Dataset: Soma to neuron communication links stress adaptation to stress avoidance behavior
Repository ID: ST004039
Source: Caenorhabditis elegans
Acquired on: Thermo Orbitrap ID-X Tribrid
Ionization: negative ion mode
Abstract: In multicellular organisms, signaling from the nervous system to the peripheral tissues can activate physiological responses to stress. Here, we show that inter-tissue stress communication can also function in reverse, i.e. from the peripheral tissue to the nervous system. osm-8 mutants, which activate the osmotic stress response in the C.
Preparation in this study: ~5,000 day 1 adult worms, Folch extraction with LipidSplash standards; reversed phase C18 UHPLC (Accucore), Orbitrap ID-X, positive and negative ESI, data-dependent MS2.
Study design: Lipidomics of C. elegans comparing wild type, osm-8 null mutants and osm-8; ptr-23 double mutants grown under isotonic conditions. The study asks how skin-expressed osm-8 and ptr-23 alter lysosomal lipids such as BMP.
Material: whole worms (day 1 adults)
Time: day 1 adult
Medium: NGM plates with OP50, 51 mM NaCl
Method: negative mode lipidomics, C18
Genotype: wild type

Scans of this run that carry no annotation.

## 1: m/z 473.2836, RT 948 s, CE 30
• 59.014 = 24
• 101.974 = 6
• 274.967 = 5
• 291.011 = 5
• 473.281 = 100

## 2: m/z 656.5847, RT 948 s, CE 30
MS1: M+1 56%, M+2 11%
• 253.218 = 12
• 312.300 = 10
• 354.338 = 18
• 355.340 = 17
• 366.338 = 10
• 367.343 = 19
• 381.362 = 7
• 596.556 = 18
• 597.562 = 100

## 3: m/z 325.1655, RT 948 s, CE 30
• 325.124 = 40
• 325.237 = 100
• 325.313 = 74
• 556.889 = 35

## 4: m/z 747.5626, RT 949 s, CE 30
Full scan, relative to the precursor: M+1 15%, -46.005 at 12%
• 140.012 = 7
• 196.037 = 5
• 269.248 = 5
• 270.253 = 11
• 271.255 = 6
• 281.248 = 63
• 282.252 = 100
• 283.256 = 76
• 284.265 = 46
• 285.270 = 25
• 286.272 = 9
• 295.267 = 9
• 296.269 = 21
• 297.271 = 12
• 481.311 = 5
• 747.570 = 35

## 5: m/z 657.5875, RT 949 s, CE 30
• 213.841 = 8
• 253.217 = 8
• 366.337 = 17
• 370.235 = 9
• 372.057 = 8
• 451.216 = 8
• 475.357 = 8
• 597.563 = 100

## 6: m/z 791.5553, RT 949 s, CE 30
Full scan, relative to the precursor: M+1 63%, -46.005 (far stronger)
• 279.235 = 100
• 281.249 = 88
• 511.924 = 37
• 728.556 = 42

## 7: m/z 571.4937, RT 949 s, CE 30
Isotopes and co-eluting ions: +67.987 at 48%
• 87.009 = 88
• 144.280 = 95
• 416.902 = 100

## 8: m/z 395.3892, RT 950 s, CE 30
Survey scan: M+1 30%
• 395.254 = 1
• 395.390 = 100

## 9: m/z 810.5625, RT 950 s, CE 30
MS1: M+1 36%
• 279.233 = 100
• 280.237 = 5
• 466.331 = 7
• 728.561 = 28

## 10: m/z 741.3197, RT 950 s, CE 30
• 281.249 = 100
• 282.252 = 25
• 295.264 = 9
• 458.304 = 4
• 476.315 = 8

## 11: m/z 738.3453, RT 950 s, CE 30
• 90.079 = 92
• 93.081 = 92
• 198.096 = 94
• 473.765 = 100

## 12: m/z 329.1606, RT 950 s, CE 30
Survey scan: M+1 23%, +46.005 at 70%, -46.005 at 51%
• 59.014 = 100
• 87.009 = 53
• 311.222 = 23
• 317.024 = 25
• 329.163 = 81

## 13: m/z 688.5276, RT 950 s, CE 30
• 158.977 = 6
• 227.200 = 32
• 241.217 = 100
• 242.222 = 11
• 255.232 = 44
• 307.938 = 6
• 353.389 = 6
• 409.215 = 6
• 464.315 = 10
• 688.527 = 23

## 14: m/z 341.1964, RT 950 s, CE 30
• 51.954 = 48
• 59.014 = 100
• 87.009 = 57
• 333.725 = 67

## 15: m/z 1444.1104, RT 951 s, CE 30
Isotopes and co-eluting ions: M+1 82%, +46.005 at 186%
• 180.826 = 7
• 279.232 = 44
• 281.249 = 100
• 282.251 = 7
• 305.250 = 15
• 327.657 = 7
• 450.305 = 8
• 665.956 = 6
• 714.543 = 32
• 728.562 = 18

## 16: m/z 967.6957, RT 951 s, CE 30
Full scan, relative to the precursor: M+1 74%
• 119.365 = 8
• 596.273 = 7
• 657.349 = 9
• 967.695 = 100

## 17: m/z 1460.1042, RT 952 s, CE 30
• 267.235 = 8
• 281.249 = 100
• 282.253 = 3
• 283.264 = 17
• 295.267 = 4
• 450.301 = 4
• 714.549 = 12
• 744.555 = 19

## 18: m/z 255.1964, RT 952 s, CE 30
• 168.877 = 6
• 255.197 = 100

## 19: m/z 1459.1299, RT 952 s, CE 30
• 279.234 = 16
• 281.249 = 100
• 283.263 = 11
• 295.265 = 13
• 471.662 = 10
• 714.551 = 21
• 744.560 = 20

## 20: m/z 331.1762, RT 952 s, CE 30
• 59.014 = 100
• 97.066 = 9
• 113.061 = 8
• 271.119 = 20
• 331.178 = 11

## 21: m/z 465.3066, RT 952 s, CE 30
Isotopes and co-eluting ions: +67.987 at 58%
• 59.014 = 100
• 100.686 = 20
• 164.536 = 17
• 167.768 = 15
• 179.718 = 15
• 363.896 = 16
• 405.284 = 27

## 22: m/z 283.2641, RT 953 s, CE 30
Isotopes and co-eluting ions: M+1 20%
• 83.050 = 1
• 283.264 = 100

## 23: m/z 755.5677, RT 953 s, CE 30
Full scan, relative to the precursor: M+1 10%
• 100.934 = 7
• 117.871 = 4
• 152.044 = 4
• 159.068 = 5
• 252.725 = 4
• 281.251 = 8
• 293.249 = 15
• 294.254 = 5
• 305.249 = 56
• 306.252 = 100
• 307.256 = 85
• 308.259 = 21
• 448.311 = 5
• 465.316 = 8
• 466.323 = 9
• 467.324 = 5
• 755.571 = 27

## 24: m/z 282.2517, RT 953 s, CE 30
• 50.994 = 7
• 63.400 = 7
• 67.429 = 8
• 94.850 = 7
• 107.419 = 8
• 128.667 = 7
• 143.952 = 9
• 282.252 = 100

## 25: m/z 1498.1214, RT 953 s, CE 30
• 267.235 = 8
• 271.062 = 6
• 281.249 = 81
• 282.253 = 6
• 283.264 = 21
• 295.265 = 8
• 305.248 = 100
• 305.289 = 9
• 472.414 = 7
• 486.174 = 6
• 744.559 = 17
• 752.560 = 31
• 753.574 = 7

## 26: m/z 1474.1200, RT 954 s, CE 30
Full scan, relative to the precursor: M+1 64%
• 267.233 = 31
• 279.234 = 34
• 281.249 = 100
• 283.265 = 49
• 382.662 = 24
• 744.555 = 42

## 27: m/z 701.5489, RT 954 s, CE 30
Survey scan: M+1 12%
• 151.511 = 100
• 510.532 = 88

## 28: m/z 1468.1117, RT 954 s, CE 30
• 234.841 = 8
• 266.790 = 8
• 267.235 = 24
• 281.248 = 40
• 305.249 = 100
• 432.851 = 8
• 714.542 = 16
• 752.569 = 25
• 797.109 = 11

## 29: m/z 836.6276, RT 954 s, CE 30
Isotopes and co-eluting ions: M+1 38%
• 171.922 = 26
• 229.194 = 24
• 269.249 = 75
• 270.254 = 54
• 271.256 = 32
• 283.265 = 68
• 284.269 = 85
• 285.270 = 27
• 305.249 = 81
• 306.253 = 100
• 307.255 = 29
• 465.315 = 23
• 604.875 = 22
• 646.856 = 23
• 754.578 = 56
• 762.603 = 74

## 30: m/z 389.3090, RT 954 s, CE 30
• 51.635 = 4
• 59.014 = 100
• 98.424 = 4
• 163.882 = 4
• 319.518 = 4
• 329.567 = 4
